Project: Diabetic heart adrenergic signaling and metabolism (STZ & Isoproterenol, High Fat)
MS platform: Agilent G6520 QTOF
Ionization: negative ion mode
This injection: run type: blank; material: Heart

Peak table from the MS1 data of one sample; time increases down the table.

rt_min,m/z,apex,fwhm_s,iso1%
2.13,728.587,9.0e2,8,-
2.15,631.309,1.4e3,25,-
2.15,368.243,1.3e3,7,-
2.15,779.119,1.3e3,15,79
2.15,401.165,1.3e3,4,-
2.15,825.604,1.3e3,15,-
2.15,837.637,1.3e3,15,-
2.15,1008.700,1.3e3,10,-
2.15,659.328,1.2e3,11,-
2.15,511.353,1.1e3,11,-
2.15,882.606,1.1e3,6,-
2.15,641.319,1.0e3,17,-
2.15,436.175,1.0e3,11,-
2.15,600.252,9.8e2,6,-
2.15,709.351,9.2e2,6,-
2.15,858.622,9.0e2,11,-
2.17,941.207,1.4e3,7,83
2.17,367.145,1.2e3,12,-
2.17,833.633,1.1e3,9,-
2.17,579.268,1.1e3,10,-
2.17,424.304,1.1e3,10,-
2.17,871.160,1.1e3,6,-
2.17,661.342,1.1e3,21,-
2.17,675.551,1.0e3,10,-
2.17,467.309,1.0e3,9,-
2.17,428.177,9.5e2,12,-
2.17,717.368,8.7e2,12,-
2.17,715.591,8.3e2,13,-
2.18,703.578,1.3e3,9,-
2.18,712.623,1.2e3,10,-
2.18,687.599,1.0e3,10,-
2.18,381.257,9.4e2,11,-
2.18,689.339,9.3e2,25,-
2.18,875.614,6.9e2,8,-
2.20,410.270,1.4e3,11,-
2.20,767.573,1.3e3,12,-
2.20,465.218,1.2e3,7,-
2.20,828.577,1.0e3,11,-
2.20,993.952,9.5e2,13,-
2.20,516.228,6.9e2,9,-
2.22,417.173,1.1e3,9,-
2.22,539.251,1.0e3,8,-
2.22,738.348,1.0e3,9,-
2.22,713.411,9.1e2,9,-
2.22,768.565,8.0e2,6,-
2.22,906.640,7.7e2,8,-
2.22,493.233,7.3e2,6,-
2.23,697.595,1.4e3,9,-
2.23,673.569,1.3e3,11,-
2.23,739.352,1.1e3,27,-
2.23,794.557,1.0e3,12,-
2.23,645.295,9.6e2,9,-
2.23,750.581,8.4e2,9,-
2.25,401.160,1.2e3,10,-
2.25,233.155,1.2e3,4,-
2.25,693.338,9.0e2,15,-
2.25,829.579,8.4e2,5,-
2.25,842.971,8.2e2,11,-
2.25,640.541,7.6e2,7,-
2.27,745.922,1.1e3,16,-
2.27,694.589,9.2e2,7,-
2.27,731.540,8.3e2,6,-
2.27,666.575,7.9e2,8,-
2.27,465.330,7.1e2,8,-
2.28,877.950,1.1e3,14,-
2.28,359.123,1.0e3,13,-
2.28,703.536,1.0e3,4,-
2.28,767.566,9.8e2,8,-
2.28,859.931,8.9e2,7,-
2.28,707.571,7.5e2,4,-
2.30,691.977,1.4e3,17,-
2.30,593.269,1.3e3,8,-
2.30,364.358,1.2e3,9,-
2.30,1161.992,1.0e3,8,-
2.30,446.185,1.0e3,12,-
2.30,824.978,8.5e2,12,-
2.30,929.693,7.9e2,11,-
2.32,889.963,1.2e3,14,-
2.32,716.601,1.2e3,15,-
2.32,571.267,1.1e3,9,-
2.32,677.327,9.2e2,14,-
2.32,615.894,8.9e2,14,-
2.32,575.117,7.7e2,6,-
2.32,309.110,7.2e2,8,-
2.33,661.330,1.3e3,8,-
2.33,403.173,1.3e3,11,-
2.33,834.626,1.2e3,15,-
2.33,938.990,1.2e3,20,-
2.33,102.975,1.0e3,10,-
2.33,863.943,7.7e2,11,-
2.33,690.581,7.3e2,6,-
2.35,399.149,1.4e3,6,-
2.35,481.230,1.3e3,9,-
2.35,663.312,1.2e3,8,-
2.35,565.264,1.1e3,8,-
2.35,343.125,6.8e2,7,-
2.37,469.235,1.4e3,5,-
2.37,523.260,1.3e3,7,-
2.37,841.397,1.3e3,4,-
2.37,671.333,1.3e3,4,-
